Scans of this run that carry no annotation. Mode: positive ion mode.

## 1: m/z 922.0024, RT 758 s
Mass | 622.0286 | 500.4148 | 308.1396 | 301.1362 | 299.1574 | 135.0125
Relative | 97 | 79 | 75 | 100 | 77 | 73

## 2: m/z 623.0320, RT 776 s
Mass | 623.0303 | 558.0187 | 541.0058 | 540.0065 | 477.9904 | 475.9945 | 457.9842 | 455.9874 | 415.9704 | 413.9750 | 393.9692 | 351.9598 | 331.9553 | 289.9432
Relative | 82 | 34 | 12 | 100 | 40 | 22 | 6 | 22 | 17 | 16 | 23 | 10 | 11 | 7

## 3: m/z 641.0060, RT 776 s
Mass | 622.0406 | 602.0103 | 539.9707 | 356.6855
Relative | 33 | 100 | 31 | 24

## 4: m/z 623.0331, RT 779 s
Mass | 623.0338 | 558.0179 | 541.0072 | 540.0051 | 477.9879 | 475.9928 | 457.9814 | 455.9877 | 415.9710 | 413.9797 | 393.9727 | 351.9591 | 331.9535 | 289.9422
Relative | 99 | 32 | 13 | 100 | 39 | 26 | 6 | 18 | 14 | 12 | 24 | 7 | 10 | 7

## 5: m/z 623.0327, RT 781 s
Mass | 623.0327 | 558.0170 | 541.0091 | 540.0057 | 477.9879 | 475.9935 | 457.9824 | 455.9885 | 415.9722 | 413.9784 | 393.9713 | 351.9609 | 331.9535 | 290.9278
Relative | 88 | 36 | 12 | 100 | 37 | 25 | 8 | 20 | 14 | 16 | 23 | 10 | 15 | 7

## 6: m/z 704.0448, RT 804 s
Mass | 645.0043 | 644.0837 | 644.0115 | 640.9946 | 604.0341 | 602.0301 | 582.0298 | 456.9645 | 327.1940
Relative | 20 | 5 | 100 | 6 | 5 | 11 | 5 | 5 | 5

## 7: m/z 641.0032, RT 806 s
Mass | 603.0191 | 602.0233
Relative | 29 | 100

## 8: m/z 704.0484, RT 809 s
Mass | 645.0126 | 644.9638 | 644.0135 | 643.8450 | 602.0072 | 582.0388 | 568.1330 | 539.9404 | 521.9894 | 204.1503 | 133.1007
Relative | 16 | 8 | 100 | 7 | 14 | 8 | 6 | 5 | 5 | 5 | 5

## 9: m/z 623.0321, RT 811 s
Mass | 623.0321 | 558.0168 | 541.0096 | 540.0049 | 477.9897 | 475.9957 | 457.9822 | 455.9887 | 415.9725 | 413.9755 | 393.9699 | 351.9627 | 331.9551 | 329.9588
Relative | 98 | 34 | 12 | 100 | 44 | 23 | 6 | 21 | 16 | 14 | 25 | 8 | 12 | 6

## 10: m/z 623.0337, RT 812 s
Mass | 623.0311 | 558.0152 | 541.0108 | 540.0071 | 477.9879 | 475.9940 | 457.9841 | 455.9907 | 415.9709 | 413.9785 | 393.9703 | 351.9610 | 331.9538 | 289.9465
Relative | 95 | 33 | 12 | 100 | 38 | 27 | 7 | 16 | 14 | 15 | 24 | 10 | 13 | 7

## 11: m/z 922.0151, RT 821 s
Mass | 922.0182 | 789.9994 | 677.9719 | 644.0125 | 565.9862 | 301.0700 | 215.0279 | 104.9848
Relative | 100 | 5 | 4 | 4 | 5 | 5 | 3 | 4

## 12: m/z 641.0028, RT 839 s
Mass | 602.0288 | 601.9153 | 537.9829 | 354.3717
Relative | 100 | 10 | 10 | 12

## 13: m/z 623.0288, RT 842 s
Mass | 623.0286 | 558.0104 | 541.0054 | 540.0016 | 477.9885 | 475.9945 | 455.9875 | 415.9699 | 413.9730 | 393.9696 | 373.9660 | 351.9543 | 331.9505 | 289.9442
Relative | 100 | 31 | 13 | 100 | 36 | 21 | 20 | 13 | 17 | 24 | 6 | 7 | 12 | 7

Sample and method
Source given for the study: animalia
MS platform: maXis
Preparation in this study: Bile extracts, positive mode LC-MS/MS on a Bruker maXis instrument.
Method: positive mode LC-MS/MS, maXis
Material: bile
Dataset: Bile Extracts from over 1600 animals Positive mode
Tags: Bile Acids, Animals, Bile Salts
